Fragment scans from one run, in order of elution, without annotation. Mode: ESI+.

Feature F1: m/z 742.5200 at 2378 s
pic 184.0111 / 1306 | pic 599.5654 / 847 | pic 600.5617 / 1341 | pic 601.5314 / 9999 | pic 602.2244 / 448 | pic 683.4830 / 281

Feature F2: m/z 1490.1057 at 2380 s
pic 706.6189 / 2280 | pic 707.6076 / 2079 | pic 732.5596 / 8730 | pic 733.5857 / 8935 | pic 746.5446 / 1384 | pic 747.5646 / 1738
pic 758.6030 / 9403 | pic 759.5812 / 9999 | pic 773.6808 / 1338 | pic 784.6394 / 3452 | pic 785.6879 / 5263 | pic 786.5820 / 2221
pic 968.6881 / 3457 | pic 969.6753 / 2241

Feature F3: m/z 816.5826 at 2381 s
pic 184.0193 / 9999 | pic 506.3766 / 321 | pic 550.3528 / 1737 | pic 605.6387 / 135 | pic 631.6204 / 2055 | pic 675.5555 / 1793
pic 756.5958 / 238 | pic 757.6277 / 170 | pic 798.7713 / 166

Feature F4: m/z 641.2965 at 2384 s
pic 221.1657 / 226 | pic 249.2357 / 282 | pic 267.2256 / 6845 | pic 283.2269 / 102 | pic 339.9674 / 2323 | pic 529.4241 / 271
pic 567.5015 / 188 | pic 570.5318 / 348 | pic 571.6014 / 172 | pic 584.3777 / 757 | pic 585.4532 / 3755 | pic 622.4227 / 420
pic 623.6194 / 2218 | pic 624.2929 / 9999

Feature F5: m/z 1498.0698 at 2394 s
pic 690.6819 / 3811 | pic 706.6374 / 3213 | pic 707.5345 / 3239 | pic 708.5819 / 1571 | pic 732.5844 / 4155 | pic 740.6608 / 2634
pic 758.7397 / 4121 | pic 766.6335 / 9999 | pic 782.5931 / 1518 | pic 790.7297 / 3972 | pic 791.6079 / 5947 | pic 792.7043 / 7236
pic 808.6434 / 4184 | pic 974.7975 / 1633

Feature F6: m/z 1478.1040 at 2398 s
pic 720.5702 / 9115 | pic 732.5885 / 4890 | pic 734.6102 / 1581 | pic 746.6104 / 5981 | pic 758.6274 / 9999 | pic 760.7388 / 671
pic 772.6362 / 1452 | pic 805.7498 / 187 | pic 843.7983 / 199 | pic 903.7340 / 506 | pic 915.8035 / 219 | pic 929.7535 / 216
pic 941.7800 / 548 | pic 1419.1194 / 931

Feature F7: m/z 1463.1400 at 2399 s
pic 704.6647 / 386 | pic 705.7016 / 5483 | pic 716.6848 / 187 | pic 719.6965 / 410 | pic 730.6522 / 360 | pic 758.5941 / 9999
pic 759.5927 / 922 | pic 760.6401 / 253 | pic 772.7117 / 792 | pic 861.7812 / 211 | pic 888.7728 / 193 | pic 929.7183 / 233
pic 941.6738 / 8720 | pic 942.7118 / 674

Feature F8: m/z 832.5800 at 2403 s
pic 184.0183 / 9999 | pic 184.7955 / 278 | pic 522.3935 / 186 | pic 550.4362 / 197 | pic 633.6934 / 245 | pic 647.6263 / 377
pic 648.5359 / 345 | pic 649.6444 / 266 | pic 745.6368 / 150 | pic 761.7329 / 145 | pic 771.7081 / 181 | pic 772.5591 / 2251
pic 773.5862 / 1546 | pic 814.6186 / 188

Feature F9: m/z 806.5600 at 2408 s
pic 184.0064 / 9999 | pic 496.3443 / 133 | pic 550.3704 / 136 | pic 607.6493 / 126 | pic 623.5412 / 1096 | pic 650.7313 / 104
pic 651.5656 / 308 | pic 746.5439 / 500 | pic 747.5450 / 5346

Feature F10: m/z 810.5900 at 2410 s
pic 184.0052 / 9999 | pic 184.9972 / 1477 | pic 185.9835 / 317 | pic 506.2520 / 155 | pic 528.2532 / 400 | pic 625.6259 / 109
pic 669.5143 / 184 | pic 793.6096 / 135

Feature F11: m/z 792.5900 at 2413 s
pic 184.0252 / 9794 | pic 184.9893 / 1413 | pic 186.0260 / 254 | pic 480.3669 / 118 | pic 481.3734 / 136 | pic 550.3629 / 284
pic 551.3669 / 675 | pic 552.3602 / 238 | pic 650.7117 / 241 | pic 651.5696 / 9999 | pic 652.2909 / 346

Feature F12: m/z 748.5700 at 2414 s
pic 124.9989 / 192 | pic 184.0720 / 9999 | pic 185.0756 / 2459 | pic 186.0762 / 1025

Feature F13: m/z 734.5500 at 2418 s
pic 184.0272 / 9999 | pic 185.0079 / 3083 | pic 186.0428 / 1237 | pic 350.2735 / 156

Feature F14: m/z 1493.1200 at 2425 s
pic 720.5371 / 355 | pic 721.6585 / 360 | pic 733.6116 / 328 | pic 734.5942 / 402 | pic 746.6012 / 9999 | pic 747.6154 / 9916
pic 759.6194 / 452 | pic 760.6135 / 1788 | pic 761.6417 / 1706 | pic 772.6127 / 430 | pic 773.6108 / 491 | pic 929.6801 / 374
pic 930.6392 / 581 | pic 1434.0892 / 719

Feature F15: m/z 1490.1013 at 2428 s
pic 705.6638 / 490 | pic 706.6165 / 2123 | pic 732.6108 / 8778 | pic 746.6136 / 1553 | pic 758.6062 / 9999 | pic 772.6371 / 1455
pic 784.6461 / 3252 | pic 785.7072 / 722 | pic 798.6608 / 347 | pic 915.7522 / 511 | pic 941.7528 / 441 | pic 967.7375 / 561
pic 968.7809 / 619 | pic 1431.1497 / 1150

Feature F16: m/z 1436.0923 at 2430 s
pic 690.5856 / 8852 | pic 704.6042 / 1338 | pic 716.5915 / 796 | pic 720.5922 / 705 | pic 730.7637 / 201 | pic 732.6206 / 244
pic 746.6022 / 9999 | pic 747.2271 / 396 | pic 760.6456 / 1523 | pic 873.6294 / 506 | pic 915.6472 / 235 | pic 916.7053 / 210
pic 929.6461 / 956 | pic 1377.1699 / 560

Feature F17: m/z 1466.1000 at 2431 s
pic 706.6387 / 409 | pic 707.5822 / 498 | pic 720.5838 / 9359 | pic 732.6241 / 841 | pic 733.5741 / 1407 | pic 734.5967 / 2467
pic 746.5879 / 9999 | pic 747.6436 / 575 | pic 758.6312 / 396 | pic 759.5994 / 593 | pic 760.6013 / 2279 | pic 903.7070 / 511
pic 929.7521 / 691 | pic 1407.0758 / 788

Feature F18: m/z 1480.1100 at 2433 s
pic 690.5778 / 3315 | pic 720.6146 / 1953 | pic 721.5967 / 2324 | pic 722.6068 / 1384 | pic 732.5956 / 4965 | pic 733.5870 / 8022
pic 734.6038 / 4716 | pic 746.6122 / 5371 | pic 747.6313 / 9999 | pic 748.6101 / 5659 | pic 759.6102 / 2724 | pic 760.6129 / 2810
pic 790.5825 / 4543 | pic 1421.1377 / 1678

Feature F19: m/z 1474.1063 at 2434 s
pic 690.5613 / 7553 | pic 704.5940 / 979 | pic 716.5656 / 3857 | pic 730.6051 / 486 | pic 742.6234 / 450 | pic 758.5846 / 4050
pic 772.5895 / 471 | pic 782.5919 / 378 | pic 783.7891 / 570 | pic 784.6147 / 9999 | pic 798.7321 / 1404 | pic 873.6166 / 461
pic 967.6538 / 864 | pic 1415.0405 / 771

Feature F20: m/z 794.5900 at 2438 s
pic 184.0459 / 9999 | pic 185.0098 / 2224 | pic 186.0448 / 523 | pic 482.3837 / 102 | pic 611.5765 / 428 | pic 651.5748 / 136
pic 652.6637 / 286 | pic 653.6222 / 1827 | pic 735.5406 / 1800 | pic 794.5948 / 105

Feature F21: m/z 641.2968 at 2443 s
pic 249.2103 / 343 | pic 267.2551 / 6581 | pic 303.3200 / 159 | pic 340.0063 / 1842 | pic 341.1828 / 112 | pic 355.3905 / 136
pic 529.3724 / 807 | pic 567.5179 / 167 | pic 584.4303 / 765 | pic 585.4541 / 9296 | pic 586.2860 / 179 | pic 622.5025 / 333
pic 623.6579 / 1731 | pic 624.3240 / 9999

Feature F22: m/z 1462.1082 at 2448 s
pic 690.5809 / 3037 | pic 704.6389 / 944 | pic 716.5787 / 8900 | pic 730.6123 / 1324 | pic 742.7355 / 315 | pic 746.5637 / 9999
pic 758.6514 / 382 | pic 760.6976 / 1150 | pic 772.6224 / 3845 | pic 786.5570 / 426 | pic 899.6851 / 458 | pic 929.6193 / 804
pic 942.7477 / 421 | pic 1403.1907 / 870

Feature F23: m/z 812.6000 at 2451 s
pic 184.0075 / 9999 | pic 184.9895 / 2071 | pic 185.9813 / 593 | pic 207.9167 / 171 | pic 523.3898 / 126 | pic 605.5697 / 165
pic 627.5344 / 2125 | pic 671.5243 / 389 | pic 725.5702 / 198 | pic 727.6652 / 161 | pic 753.4985 / 1446 | pic 769.5616 / 322
pic 794.6390 / 249 | pic 795.6797 / 129

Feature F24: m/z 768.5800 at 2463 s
pic 184.0282 / 9999 | pic 185.0263 / 2191 | pic 186.0246 / 759 | pic 480.3725 / 134 | pic 481.4515 / 184 | pic 526.3273 / 274
pic 527.3531 / 702 | pic 528.3513 / 573 | pic 585.5200 / 740 | pic 625.5779 / 468 | pic 626.6088 / 772 | pic 627.5665 / 5800
pic 709.4984 / 4199 | pic 710.1516 / 155

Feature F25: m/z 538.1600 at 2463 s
pic 281.0446 / 800 | pic 282.0392 / 487 | pic 283.0482 / 969 | pic 504.1786 / 325 | pic 505.1397 / 3464 | pic 520.0735 / 1239
pic 521.1800 / 9999

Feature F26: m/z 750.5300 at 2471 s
pic 184.0289 / 249 | pic 266.2657 / 252 | pic 267.2711 / 292 | pic 364.2700 / 7655 | pic 365.2593 / 9999 | pic 366.2651 / 5209
pic 385.2741 / 1988 | pic 386.2820 / 3940 | pic 387.2723 / 3137 | pic 390.2704 / 372 | pic 391.2590 / 172 | pic 392.2790 / 170
pic 609.5408 / 950 | pic 732.5611 / 3725

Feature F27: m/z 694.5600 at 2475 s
pic 104.1061 / 107 | pic 124.9988 / 183 | pic 184.0719 / 9999 | pic 185.0754 / 2871 | pic 186.0761 / 1265

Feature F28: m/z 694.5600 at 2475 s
pic 184.0210 / 9999 | pic 185.0260 / 3549 | pic 186.0485 / 1564 | pic 637.4785 / 222 | pic 638.4496 / 1495

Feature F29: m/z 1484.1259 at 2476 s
pic 692.6163 / 8251 | pic 706.6078 / 1018 | pic 716.6151 / 1640 | pic 717.6127 / 2204 | pic 718.6094 / 8197 | pic 732.6041 / 962
pic 766.6187 / 6171 | pic 767.6148 / 2763 | pic 768.6405 / 1725 | pic 780.6171 / 970 | pic 792.6334 / 9999 | pic 806.7203 / 1330
pic 975.7041 / 907 | pic 1425.0883 / 1100

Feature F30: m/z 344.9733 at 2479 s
pic 177.0949 / 639 | pic 233.1555 / 2171 | pic 270.2910 / 899 | pic 288.3259 / 6074 | pic 289.2419 / 3079 | pic 298.3354 / 1512
pic 299.3340 / 1228 | pic 303.3292 / 808 | pic 313.2410 / 9999 | pic 317.1805 / 712 | pic 326.1802 / 1122 | pic 327.1788 / 6970
pic 328.2490 / 2293 | pic 328.9975 / 593

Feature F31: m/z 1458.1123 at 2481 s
pic 690.6510 / 241 | pic 691.8656 / 452 | pic 692.6125 / 9999 | pic 706.6040 / 986 | pic 716.6084 / 223 | pic 742.6131 / 345
pic 766.6198 / 7143 | pic 767.6461 / 414 | pic 768.6605 / 240 | pic 780.7233 / 1535 | pic 851.8253 / 134 | pic 875.7148 / 401
pic 949.7058 / 1099 | pic 1399.1820 / 466

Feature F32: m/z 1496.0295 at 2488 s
pic 692.5448 / 1791 | pic 703.6332 / 1916 | pic 704.7413 / 6230 | pic 730.6085 / 7172 | pic 766.6283 / 7070 | pic 780.6675 / 4733
pic 790.7397 / 2595 | pic 792.7295 / 9999 | pic 793.7598 / 3940 | pic 804.6564 / 2118 | pic 806.7135 / 3972 | pic 975.8102 / 4135
pic 976.7170 / 1725 | pic 1437.1249 / 1681

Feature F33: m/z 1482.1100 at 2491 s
pic 690.5601 / 936 | pic 692.6300 / 330 | pic 704.6497 / 175 | pic 716.5837 / 9223 | pic 730.6075 / 1525 | pic 766.6096 / 9999
pic 780.6316 / 1466 | pic 790.6896 / 291 | pic 792.7113 / 1767 | pic 806.7574 / 268 | pic 851.7610 / 157 | pic 899.6787 / 539
pic 949.7288 / 724 | pic 1423.1882 / 690

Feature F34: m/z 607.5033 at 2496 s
pic 135.0907 / 159 | pic 261.2272 / 201 | pic 265.1886 / 180 | pic 266.3140 / 165 | pic 267.3000 / 177 | pic 277.2885 / 197
pic 279.2284 / 5292 | pic 291.1604 / 174 | pic 293.2601 / 159 | pic 309.1711 / 252 | pic 495.2769 / 1040 | pic 551.3303 / 9999
pic 552.3451 / 347 | pic 589.5192 / 746

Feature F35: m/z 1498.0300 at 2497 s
pic 692.7975 / 600 | pic 706.6679 / 1828 | pic 716.6562 / 1315 | pic 732.6546 / 8896 | pic 746.6234 / 1874 | pic 766.6022 / 9999
pic 780.7026 / 1517 | pic 782.7044 / 1771 | pic 792.6698 / 3049 | pic 793.6742 / 629 | pic 806.7159 / 581 | pic 915.6598 / 768
pic 976.8278 / 499 | pic 1439.1997 / 698

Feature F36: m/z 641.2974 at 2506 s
pic 249.2511 / 150 | pic 267.1825 / 3222 | pic 303.1732 / 318 | pic 339.9788 / 1058 | pic 529.4241 / 735 | pic 567.4809 / 121
pic 570.4868 / 584 | pic 571.4767 / 192 | pic 584.4307 / 319 | pic 585.3992 / 9999 | pic 586.0151 / 213 | pic 622.9106 / 318
pic 624.1631 / 5649

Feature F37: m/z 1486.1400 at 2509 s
pic 692.5601 / 2575 | pic 693.6158 / 2402 | pic 718.6168 / 9047 | pic 719.6128 / 5854 | pic 720.6385 / 4506 | pic 744.7183 / 1567
pic 766.6076 / 3828 | pic 767.6229 / 3964 | pic 768.6429 / 9999 | pic 769.6354 / 1493 | pic 782.6824 / 1576 | pic 793.6254 / 2551
pic 794.6344 / 3249 | pic 1427.1681 / 1958

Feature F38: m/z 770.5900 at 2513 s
pic 184.0274 / 8232 | pic 185.0203 / 1977 | pic 186.0247 / 647 | pic 386.2654 / 568 | pic 483.3539 / 119 | pic 487.2333 / 213
pic 505.2520 / 401 | pic 629.5511 / 2023 | pic 647.5453 / 1092 | pic 710.5449 / 271 | pic 711.5245 / 250 | pic 727.5128 / 9999
pic 728.1964 / 368 | pic 770.5844 / 442

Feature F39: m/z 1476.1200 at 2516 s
pic 692.5693 / 2074 | pic 716.6674 / 921 | pic 718.6244 / 9999 | pic 732.6345 / 2641 | pic 734.6178 / 979 | pic 742.7522 / 604
pic 744.6255 / 2076 | pic 758.5864 / 7157 | pic 759.6157 / 922 | pic 760.6451 / 975 | pic 772.6310 / 1662 | pic 784.6201 / 1573
pic 941.7849 / 986 | pic 1417.1986 / 773

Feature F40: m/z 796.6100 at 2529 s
pic 184.0145 / 9999 | pic 184.9947 / 1837 | pic 186.0016 / 431 | pic 509.4779 / 122 | pic 655.5595 / 456 | pic 673.5542 / 141
pic 736.4890 / 192 | pic 737.5967 / 167 | pic 753.5126 / 1291

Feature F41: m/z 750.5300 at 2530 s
pic 266.2255 / 156 | pic 267.2487 / 154 | pic 361.2749 / 403 | pic 362.2234 / 142 | pic 364.2325 / 5078 | pic 365.2411 / 5517
pic 366.2524 / 2766 | pic 385.2506 / 995 | pic 386.2569 / 2093 | pic 387.2664 / 1994 | pic 388.2489 / 135 | pic 390.2689 / 1510
pic 609.5433 / 9999 | pic 732.5447 / 2127

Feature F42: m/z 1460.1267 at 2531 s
pic 692.6051 / 4419 | pic 706.6384 / 576 | pic 716.7250 / 729 | pic 717.6741 / 530 | pic 718.6206 / 9999 | pic 732.6705 / 1088
pic 742.6415 / 7309 | pic 744.6542 / 1001 | pic 756.6872 / 1055 | pic 768.6499 / 5810 | pic 782.7350 / 690 | pic 901.8359 / 589
pic 925.7894 / 680 | pic 1401.2059 / 796

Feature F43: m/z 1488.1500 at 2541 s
pic 718.6188 / 5331 | pic 719.6364 / 9320 | pic 720.6215 / 5297 | pic 733.6597 / 1539 | pic 742.6263 / 1920 | pic 744.7664 / 1249
pic 746.6129 / 1621 | pic 768.6266 / 7079 | pic 769.6426 / 9999 | pic 770.6393 / 5707 | pic 783.7574 / 1455 | pic 784.6852 / 1158
pic 952.7937 / 1193 | pic 1429.2030 / 1920

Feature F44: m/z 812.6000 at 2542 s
pic 184.0104 / 9999 | pic 185.0047 / 2273 | pic 185.9780 / 543 | pic 497.4265 / 122 | pic 605.6526 / 125 | pic 627.5906 / 3750
pic 671.5303 / 179 | pic 714.6638 / 129 | pic 725.5842 / 196 | pic 753.6015 / 398 | pic 769.5026 / 174 | pic 794.6542 / 109
pic 812.5944 / 116

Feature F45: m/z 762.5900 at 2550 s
pic 184.0288 / 9999 | pic 185.0045 / 2778 | pic 186.0215 / 1041 | pic 378.2733 / 242 | pic 404.3522 / 158 | pic 577.6147 / 119
pic 719.4883 / 173 | pic 744.5083 / 156

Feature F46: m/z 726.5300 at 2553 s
pic 266.2680 / 156 | pic 267.2756 / 171 | pic 361.2887 / 1528 | pic 362.2945 / 2898 | pic 363.2937 / 2156 | pic 364.2797 / 7074
pic 365.2671 / 9999 | pic 366.2408 / 5136 | pic 366.8938 / 333 | pic 585.5503 / 338 | pic 667.5140 / 276 | pic 708.5579 / 3376

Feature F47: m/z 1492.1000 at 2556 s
pic 719.6934 / 572 | pic 732.6188 / 8388 | pic 734.6297 / 2441 | pic 746.6173 / 2124 | pic 748.6356 / 508 | pic 758.7126 / 3420
pic 759.7444 / 499 | pic 760.6469 / 9999 | pic 761.5571 / 587 | pic 772.7536 / 1147 | pic 774.6373 / 1560 | pic 915.7527 / 914
pic 943.7190 / 444 | pic 1433.2279 / 767

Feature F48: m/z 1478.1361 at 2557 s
pic 717.7260 / 373 | pic 718.6038 / 9999 | pic 719.5424 / 467 | pic 732.6193 / 1212 | pic 734.6232 / 849 | pic 743.7302 / 306
pic 744.7030 / 1262 | pic 758.6763 / 301 | pic 760.6322 / 6762 | pic 761.6591 / 344 | pic 774.6769 / 1128 | pic 901.7333 / 327
pic 943.6576 / 1009 | pic 1419.1414 / 619

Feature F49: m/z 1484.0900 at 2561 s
pic 690.5735 / 1737 | pic 692.5322 / 640 | pic 716.6605 / 3195 | pic 718.6837 / 5952 | pic 730.7404 / 667 | pic 732.7430 / 812
pic 742.6959 / 1311 | pic 766.7109 / 2724 | pic 768.6354 / 9999 | pic 780.6671 / 995 | pic 782.6907 / 738 | pic 792.6464 / 554
pic 794.6105 / 2885 | pic 1425.2299 / 685

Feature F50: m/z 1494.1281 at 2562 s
pic 732.6821 / 202 | pic 733.6822 / 326 | pic 734.6231 / 8705 | pic 735.7296 / 249 | pic 748.6530 / 1518 | pic 760.6186 / 9999
pic 761.6080 / 493 | pic 762.6455 / 259 | pic 774.6519 / 1581 | pic 819.7852 / 133 | pic 845.7728 / 114 | pic 917.6533 / 554
pic 943.7727 / 463 | pic 1435.2030 / 516

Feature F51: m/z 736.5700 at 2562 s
pic 124.9988 / 171 | pic 184.0718 / 9999 | pic 185.0754 / 2463 | pic 186.0760 / 1101

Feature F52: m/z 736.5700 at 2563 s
pic 184.0432 / 9999 | pic 185.0418 / 2954 | pic 186.0378 / 1241 | pic 359.3353 / 402 | pic 378.3107 / 1105 | pic 497.4450 / 111
pic 498.4280 / 105 | pic 718.6266 / 246

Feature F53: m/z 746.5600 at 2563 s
pic 184.0135 / 9999 | pic 184.9993 / 840 | pic 185.9650 / 379 | pic 386.2654 / 360 | pic 463.2842 / 128 | pic 481.3334 / 209
pic 605.5024 / 1155 | pic 623.5989 / 475 | pic 703.4969 / 5620 | pic 704.5562 / 104

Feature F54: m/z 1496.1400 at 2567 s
pic 734.5928 / 5087 | pic 735.5919 / 8817 | pic 736.5942 / 5053 | pic 748.6501 / 674 | pic 749.6259 / 1229 | pic 750.6239 / 746
pic 760.5908 / 5429 | pic 761.6075 / 9999 | pic 762.5938 / 5756 | pic 774.6641 / 736 | pic 775.6129 / 1398 | pic 776.6298 / 1003
pic 944.6704 / 586 | pic 1437.1500 / 1251

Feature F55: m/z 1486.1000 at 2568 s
pic 692.6356 / 893 | pic 718.5956 / 9398 | pic 732.6712 / 1202 | pic 742.6680 / 1402 | pic 744.6885 / 3125 | pic 768.5887 / 9999
pic 769.5791 / 472 | pic 770.6941 / 677 | pic 782.6937 / 1689 | pic 794.6108 / 1304 | pic 901.7222 / 379 | pic 925.8282 / 424
pic 951.8097 / 1119 | pic 1427.1118 / 1279

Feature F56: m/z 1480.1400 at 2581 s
pic 718.5942 / 6215 | pic 719.6001 / 9999 | pic 720.6097 / 7260 | pic 734.6182 / 3244 | pic 735.6701 / 1813 | pic 744.6733 / 1500
pic 745.7375 / 2722 | pic 746.6193 / 2780 | pic 760.6219 / 6318 | pic 761.6218 / 6537 | pic 762.6055 / 3650 | pic 774.7388 / 1120
pic 775.6410 / 1210 | pic 1421.1685 / 1312

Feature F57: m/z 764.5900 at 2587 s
pic 124.9987 / 209 | pic 184.0718 / 9999 | pic 185.0753 / 4199 | pic 186.0760 / 4216 | pic 187.0795 / 991 | pic 188.0809 / 173

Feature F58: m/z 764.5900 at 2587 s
pic 184.0232 / 9999 | pic 185.0117 / 4887 | pic 186.0236 / 5195 | pic 187.0311 / 1493 | pic 188.1085 / 199 | pic 378.3247 / 179
pic 404.3257 / 128 | pic 498.4426 / 117 | pic 499.4049 / 108 | pic 609.5148 / 273 | pic 623.5329 / 1097 | pic 705.5266 / 544
pic 721.5451 / 218 | pic 746.5433 / 245

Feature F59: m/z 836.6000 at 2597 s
pic 183.9959 / 9999 | pic 184.9831 / 1311 | pic 186.0021 / 190 | pic 651.5833 / 1388

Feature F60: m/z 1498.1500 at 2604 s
pic 124.9986 / 206 | pic 184.0717 / 9999 | pic 185.0754 / 2175 | pic 186.0762 / 1070 | pic 187.0803 / 176 | pic 303.6678 / 103
pic 1083.3542 / 125 | pic 1263.5624 / 111

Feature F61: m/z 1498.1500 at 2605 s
pic 734.6548 / 2469 | pic 735.6500 / 6816 | pic 736.6582 / 8857 | pic 737.6477 / 5893 | pic 738.6397 / 2015 | pic 750.6587 / 1328
pic 751.6813 / 1081 | pic 760.6555 / 1852 | pic 761.6733 / 6703 | pic 762.6661 / 9999 | pic 763.6776 / 7040 | pic 764.6320 / 2190
pic 776.6888 / 1250 | pic 1439.2576 / 1122

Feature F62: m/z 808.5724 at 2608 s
pic 184.0333 / 2180 | pic 625.5634 / 1820 | pic 749.5360 / 9999 | pic 750.2383 / 504

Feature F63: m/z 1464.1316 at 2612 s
pic 704.6131 / 4336 | pic 705.6292 / 7460 | pic 718.6915 / 674 | pic 719.6321 / 754 | pic 731.5989 / 818 | pic 734.6299 / 998
pic 760.6241 / 9999 | pic 761.6473 / 5331 | pic 774.6602 / 1205 | pic 775.6594 / 1113 | pic 917.7382 / 701 | pic 943.7080 / 6171
pic 944.8115 / 1250 | pic 945.7064 / 788

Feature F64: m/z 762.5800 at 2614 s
pic 184.0445 / 9999 | pic 185.0559 / 3005 | pic 186.0694 / 1225

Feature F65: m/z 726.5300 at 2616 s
pic 266.2619 / 163 | pic 267.2513 / 163 | pic 337.2559 / 755 | pic 361.2805 / 1473 | pic 362.2719 / 2986 | pic 363.2713 / 2273
pic 364.2510 / 6904 | pic 365.2566 / 9999 | pic 366.2498 / 5600 | pic 390.2672 / 3222 | pic 546.5537 / 328 | pic 585.5549 / 5429
pic 667.5210 / 251 | pic 708.5627 / 3840

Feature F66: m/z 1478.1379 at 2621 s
pic 692.7065 / 706 | pic 716.5691 / 352 | pic 717.6633 / 575 | pic 718.6284 / 9999 | pic 732.6395 / 1256 | pic 734.6233 / 796
pic 744.6544 / 1515 | pic 760.6453 / 7294 | pic 761.6032 / 732 | pic 762.6615 / 302 | pic 774.6497 / 1376 | pic 786.7216 / 540
pic 943.7911 / 961 | pic 1419.2180 / 851

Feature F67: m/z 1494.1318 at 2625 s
pic 732.6788 / 134 | pic 733.5903 / 175 | pic 734.6077 / 8583 | pic 735.4470 / 125 | pic 748.5972 / 1407 | pic 760.6085 / 9999
pic 761.6661 / 309 | pic 762.6346 / 141 | pic 774.6249 / 1339 | pic 845.7859 / 131 | pic 884.6484 / 104 | pic 917.7399 / 446
pic 943.6841 / 482 | pic 1435.1787 / 599

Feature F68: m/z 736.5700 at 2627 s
pic 184.0678 / 9999 | pic 185.0629 / 3227 | pic 186.0505 / 1221 | pic 378.3057 / 132 | pic 497.4145 / 118 | pic 498.3739 / 129

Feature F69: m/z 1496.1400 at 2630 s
pic 734.5986 / 4982 | pic 735.6099 / 8954 | pic 736.6249 / 5087 | pic 748.6964 / 554 | pic 749.7236 / 1224 | pic 750.6216 / 796
pic 760.6069 / 5556 | pic 761.6289 / 9999 | pic 762.6262 / 5380 | pic 774.7239 / 828 | pic 775.7192 / 1374 | pic 776.6699 / 1004
pic 918.7400 / 613 | pic 1437.1691 / 1256

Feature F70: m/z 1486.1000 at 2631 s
pic 692.7086 / 2541 | pic 693.7120 / 1554 | pic 718.6096 / 7778 | pic 719.6244 / 2661 | pic 726.6840 / 1355 | pic 732.7253 / 3083
pic 744.8168 / 3125 | pic 768.7230 / 9999 | pic 782.7818 / 2920 | pic 783.9413 / 1286 | pic 784.7014 / 1709 | pic 795.6211 / 2729
pic 797.0074 / 1512 | pic 978.6165 / 1216

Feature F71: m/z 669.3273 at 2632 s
pic 277.2592 / 942 | pic 295.2736 / 7880 | pic 296.0193 / 154 | pic 339.9875 / 2522 | pic 544.6827 / 104 | pic 545.6534 / 108
pic 613.4810 / 342 | pic 650.9412 / 325 | pic 652.2938 / 9999

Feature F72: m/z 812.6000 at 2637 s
pic 183.9970 / 9999 | pic 184.9938 / 1651 | pic 185.9936 / 377 | pic 311.2458 / 102 | pic 627.5446 / 2418 | pic 752.6184 / 383
pic 753.4943 / 249

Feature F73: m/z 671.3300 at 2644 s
pic 277.2831 / 536 | pic 278.2811 / 228 | pic 279.2855 / 169 | pic 295.2801 / 4057 | pic 296.2438 / 2004 | pic 297.3442 / 2411
pic 339.9807 / 737 | pic 341.0214 / 455 | pic 342.0085 / 1330 | pic 415.0568 / 101 | pic 475.2494 / 140 | pic 652.6826 / 199
pic 653.4869 / 1151 | pic 654.3323 / 9999

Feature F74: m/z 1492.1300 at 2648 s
pic 705.7073 / 393 | pic 706.6066 / 1405 | pic 731.6755 / 560 | pic 732.6068 / 9999 | pic 734.6315 / 593 | pic 746.6397 / 1260
pic 758.6066 / 691 | pic 760.6183 / 9745 | pic 761.6367 / 792 | pic 774.6313 / 1412 | pic 786.6478 / 1510 | pic 915.6187 / 562
pic 943.7029 / 799 | pic 1433.1256 / 625

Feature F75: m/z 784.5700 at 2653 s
pic 184.0610 / 9770 | pic 185.0421 / 438 | pic 496.4708 / 103 | pic 599.5720 / 328 | pic 600.5806 / 1572 | pic 601.5731 / 766
pic 723.5847 / 857 | pic 724.5768 / 9999 | pic 725.5678 / 5082 | pic 726.2960 / 206

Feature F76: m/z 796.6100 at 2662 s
pic 184.0241 / 9999 | pic 185.0095 / 1086 | pic 185.9902 / 211 | pic 508.4231 / 117 | pic 613.6139 / 103 | pic 653.5843 / 289
pic 654.5945 / 433 | pic 655.6025 / 2573 | pic 737.5392 / 391

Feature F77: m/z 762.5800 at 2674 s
pic 184.0423 / 9999 | pic 185.0329 / 2903 | pic 186.0415 / 1159 | pic 378.2899 / 998 | pic 385.2886 / 405 | pic 497.4416 / 113
pic 744.6151 / 152

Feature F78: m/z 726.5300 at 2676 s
pic 337.2548 / 2164 | pic 339.2790 / 273 | pic 361.2495 / 698 | pic 362.2678 / 1361 | pic 363.2653 / 1344 | pic 364.2512 / 3859
pic 365.2547 / 4526 | pic 366.2427 / 2367 | pic 388.2505 / 1258 | pic 390.2811 / 9999 | pic 585.5392 / 8857 | pic 586.2466 / 381
pic 667.4980 / 308 | pic 708.5765 / 3034

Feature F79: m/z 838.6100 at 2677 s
pic 184.0243 / 9999 | pic 185.0030 / 2036 | pic 185.9998 / 456 | pic 262.0793 / 125 | pic 525.4999 / 155 | pic 553.4439 / 117
pic 627.6204 / 103 | pic 652.8207 / 100 | pic 653.5988 / 2251

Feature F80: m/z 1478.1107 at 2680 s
pic 692.7227 / 803 | pic 717.7966 / 682 | pic 718.6464 / 9999 | pic 732.7239 / 1764 | pic 734.5902 / 545 | pic 744.7050 / 888
pic 746.5855 / 286 | pic 760.6458 / 6908 | pic 761.7226 / 643 | pic 774.6667 / 1921 | pic 786.7422 / 545 | pic 901.7670 / 267
pic 943.7368 / 1119 | pic 1419.0765 / 508

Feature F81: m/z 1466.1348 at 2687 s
pic 705.7285 / 1095 | pic 706.5703 / 9999 | pic 720.6404 / 1429 | pic 732.6971 / 2433 | pic 734.5423 / 1809 | pic 746.6315 / 275
pic 748.6588 / 367 | pic 760.6248 / 8720 | pic 761.6951 / 1102 | pic 774.6729 / 1256 | pic 889.8059 / 283 | pic 943.6648 / 1473
pic 944.7137 / 1160 | pic 1407.1531 / 599

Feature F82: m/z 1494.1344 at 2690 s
pic 732.6472 / 535 | pic 733.6093 / 1038 | pic 734.6268 / 8578 | pic 735.5288 / 217 | pic 748.6460 / 1537 | pic 760.6242 / 9999
pic 761.6273 / 1023 | pic 762.7075 / 621 | pic 774.6531 / 1461 | pic 776.7084 / 147 | pic 845.8793 / 130 | pic 917.5453 / 569
pic 943.7637 / 652 | pic 1435.1682 / 620

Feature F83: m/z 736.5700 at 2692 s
pic 184.0094 / 9999 | pic 184.9964 / 3100 | pic 186.0177 / 1338 | pic 359.2898 / 149 | pic 376.2921 / 161 | pic 378.2612 / 485
pic 718.5558 / 226

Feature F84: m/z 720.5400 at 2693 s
pic 184.0408 / 2262 | pic 185.0211 / 281 | pic 577.5998 / 949 | pic 578.6258 / 1456 | pic 579.5688 / 9999 | pic 580.2747 / 338

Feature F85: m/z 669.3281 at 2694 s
pic 277.2357 / 1014 | pic 295.2373 / 8236 | pic 339.9794 / 2395 | pic 613.4922 / 155 | pic 651.0528 / 320 | pic 652.2758 / 9999

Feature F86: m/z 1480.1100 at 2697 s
pic 706.7161 / 1043 | pic 718.7402 / 5800 | pic 719.6257 / 9545 | pic 720.6147 / 9999 | pic 732.5723 / 3261 | pic 733.6621 / 1274
pic 734.6447 / 3122 | pic 746.6411 / 2942 | pic 748.6600 / 2276 | pic 760.6415 / 9062 | pic 761.7059 / 6015 | pic 762.6841 / 3811
pic 774.6437 / 1897 | pic 787.6671 / 1041

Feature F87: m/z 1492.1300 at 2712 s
pic 706.6283 / 1683 | pic 731.8456 / 406 | pic 732.6173 / 9999 | pic 734.6621 / 770 | pic 746.6249 / 1346 | pic 758.5996 / 898
pic 760.6385 / 9784 | pic 761.7157 / 400 | pic 774.7426 / 1827 | pic 786.6844 / 1877 | pic 800.8041 / 305 | pic 915.7081 / 427
pic 943.8063 / 849 | pic 1433.2391 / 799

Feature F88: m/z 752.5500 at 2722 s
pic 360.2709 / 1622 | pic 361.2659 / 1222 | pic 363.2974 / 3071 | pic 364.2638 / 2108 | pic 365.2695 / 2517 | pic 366.2632 / 1329
pic 388.2974 / 1044 | pic 390.2897 / 9999 | pic 391.3005 / 1132 | pic 392.2923 / 4494 | pic 393.3033 / 5502 | pic 394.3067 / 3396
pic 611.5914 / 8163 | pic 734.5987 / 3916

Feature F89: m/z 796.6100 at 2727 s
pic 184.0245 / 9999 | pic 184.9789 / 1164 | pic 186.0307 / 222 | pic 508.4255 / 110 | pic 555.3918 / 123 | pic 613.5685 / 159
pic 627.6111 / 134 | pic 653.6089 / 133 | pic 654.6021 / 234 | pic 655.5954 / 1366 | pic 737.5554 / 616

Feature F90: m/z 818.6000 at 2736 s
pic 184.0059 / 9999 | pic 184.8656 / 172 | pic 508.4043 / 240 | pic 550.3922 / 712 | pic 552.4772 / 253 | pic 633.6081 / 2220
pic 677.5865 / 4504 | pic 758.5437 / 1033 | pic 759.5786 / 1755 | pic 760.7005 / 147 | pic 774.6157 / 215 | pic 775.5814 / 148
pic 800.8381 / 337 | pic 801.5380 / 926

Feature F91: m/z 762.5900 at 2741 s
pic 184.0261 / 9999 | pic 185.0217 / 2861 | pic 186.0283 / 1189 | pic 378.2600 / 608 | pic 385.2583 / 230 | pic 497.3464 / 107
pic 577.6271 / 237

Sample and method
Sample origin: Homo sapiens
Instrument: LTQ Orbitrap Velos
Preparation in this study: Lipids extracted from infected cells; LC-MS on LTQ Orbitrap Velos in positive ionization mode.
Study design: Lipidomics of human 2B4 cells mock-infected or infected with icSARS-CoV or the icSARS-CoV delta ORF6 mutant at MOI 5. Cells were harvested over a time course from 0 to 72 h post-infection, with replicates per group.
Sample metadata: method: lipidomics, positive ionization, LTQ Orbitrap Velos; dose: MOI 5; treatment: mock infection; strain: 2B4; time: 36 h post-infection; material: cells
Data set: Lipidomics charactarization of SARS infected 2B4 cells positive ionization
